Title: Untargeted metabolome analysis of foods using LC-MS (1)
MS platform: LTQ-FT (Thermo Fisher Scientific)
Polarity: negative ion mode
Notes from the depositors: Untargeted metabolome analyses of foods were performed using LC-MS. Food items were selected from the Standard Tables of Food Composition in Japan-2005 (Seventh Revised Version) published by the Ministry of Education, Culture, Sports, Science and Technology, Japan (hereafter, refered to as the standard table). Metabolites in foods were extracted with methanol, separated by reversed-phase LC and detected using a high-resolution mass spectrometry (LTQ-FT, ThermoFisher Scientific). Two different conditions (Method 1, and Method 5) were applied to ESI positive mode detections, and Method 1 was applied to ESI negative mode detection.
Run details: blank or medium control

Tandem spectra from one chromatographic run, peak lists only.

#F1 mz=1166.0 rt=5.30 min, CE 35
1006.0: 999; 906.2: 92; 1091.7: 69
806.1: 19; 1126.1: 16; 357.9: 11
1142.2: 11

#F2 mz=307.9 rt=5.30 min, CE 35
263.9: 999; 220.0: 32; 260.9: 30
289.1: 28; 290.0: 28; 261.8: 28
251.1: 17; 240.0: 13; 225.6: 13
280.2: 11

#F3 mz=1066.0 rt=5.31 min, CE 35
906.1: 999; 603.7: 122; 470.1: 89
917.7: 88; 975.9: 86; 1046.0: 75
806.2: 50

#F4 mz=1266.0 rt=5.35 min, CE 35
1105.8: 999; 1176.2: 64; 1006.1: 58
604.1: 30

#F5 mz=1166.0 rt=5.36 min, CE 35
1006.0: 999; 906.2: 223; 1078.6: 135
1081.2: 103; 1084.1: 23; 1075.4: 23
1146.2: 20

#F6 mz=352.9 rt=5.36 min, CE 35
262.8: 999; 191.0: 288; 265.0: 270
307.0: 102; 219.0: 82; 340.8: 74
308.9: 34; 308.1: 28

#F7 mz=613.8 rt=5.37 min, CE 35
590.3: 999; 574.5: 702; 567.9: 450
559.7: 269; 570.0: 269; 567.1: 213
568.7: 147

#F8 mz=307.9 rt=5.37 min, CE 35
263.8: 999; 217.9: 30; 235.8: 28
260.9: 26; 240.2: 17; 271.8: 15
261.9: 15

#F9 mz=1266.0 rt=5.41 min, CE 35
1105.9: 999; 865.9: 143

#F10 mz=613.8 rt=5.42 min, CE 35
568.0: 999; 590.9: 968; 569.7: 599
590.2: 543; 551.8: 459; 604.2: 349
592.1: 150; 568.8: 128; 545.8: 101
553.8: 92; 581.9: 92; 467.7: 89
403.9: 68

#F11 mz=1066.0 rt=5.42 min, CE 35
906.0: 999; 1047.3: 126; 806.3: 18

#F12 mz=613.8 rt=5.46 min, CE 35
590.7: 999; 567.8: 729; 538.0: 556
569.4: 317; 539.9: 206; 523.4: 141
468.0: 140; 596.2: 85

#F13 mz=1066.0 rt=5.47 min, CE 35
906.0: 999; 597.9: 26; 806.2: 12

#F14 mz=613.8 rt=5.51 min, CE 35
567.7: 999; 583.7: 936; 569.4: 380
449.9: 360; 599.7: 340; 568.3: 293
607.3: 242; 551.2: 162; 545.5: 135

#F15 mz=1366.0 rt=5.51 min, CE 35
894.3: 999; 1205.9: 495; 820.3: 271

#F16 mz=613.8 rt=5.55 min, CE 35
590.3: 999; 559.8: 802; 570.9: 726
467.7: 573; 568.8: 517; 521.0: 359
524.2: 315; 552.8: 308; 525.8: 301
613.6: 185; 568.1: 133

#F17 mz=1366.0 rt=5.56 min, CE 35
1358.1: 999; 1365.9: 851

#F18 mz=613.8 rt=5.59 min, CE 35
567.9: 999; 524.0: 439; 569.9: 308
591.6: 128; 525.7: 104

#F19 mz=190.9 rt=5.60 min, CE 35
146.8: 999

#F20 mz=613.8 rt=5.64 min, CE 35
467.9: 999; 569.9: 787; 595.5: 734
591.4: 687; 472.4: 563

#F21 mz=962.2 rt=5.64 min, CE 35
962.4: 999; 916.7: 618; 894.9: 472

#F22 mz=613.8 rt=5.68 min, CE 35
569.2: 999; 523.7: 731; 569.8: 473
567.7: 259; 378.0: 243; 463.7: 179
595.9: 103; 542.8: 89; 545.5: 87

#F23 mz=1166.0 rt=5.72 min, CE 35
1006.0: 999; 906.0: 70; 470.0: 67
840.9: 41

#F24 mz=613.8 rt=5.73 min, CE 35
590.4: 999; 567.9: 556; 570.8: 408
523.7: 406; 558.1: 294; 569.7: 243
550.9: 221; 467.9: 186; 561.2: 141
538.9: 87

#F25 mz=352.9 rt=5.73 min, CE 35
262.9: 999; 308.9: 252; 306.9: 168
264.9: 146; 218.8: 135; 191.0: 66
335.2: 64; 146.6: 25; 335.9: 13
280.6: 12

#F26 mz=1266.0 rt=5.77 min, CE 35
1105.7: 999; 1106.3: 353; 1055.7: 227
1006.3: 204; 1219.0: 112; 1153.5: 91
1091.4: 66

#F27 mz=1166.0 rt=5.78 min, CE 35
1006.0: 999; 1143.3: 56; 905.9: 55
1165.9: 25; 1029.1: 17

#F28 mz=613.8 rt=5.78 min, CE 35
578.0: 999; 585.0: 991; 582.1: 965
590.2: 949; 567.9: 848; 604.4: 748
569.8: 685; 596.5: 546; 481.5: 384
541.1: 384; 537.2: 314

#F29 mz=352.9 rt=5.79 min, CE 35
262.8: 999; 264.8: 192; 308.9: 175
218.7: 65; 335.0: 37; 335.8: 33
306.9: 32; 337.9: 26; 324.5: 26
191.0: 24; 317.1: 23; 285.0: 18
294.6: 16; 223.0: 15; 278.7: 13
352.8: 13; 283.2: 11

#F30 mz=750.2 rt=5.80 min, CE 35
684.0: 999; 720.9: 258; 688.6: 233
729.5: 185; 731.9: 159; 703.6: 155
708.3: 85; 704.9: 77
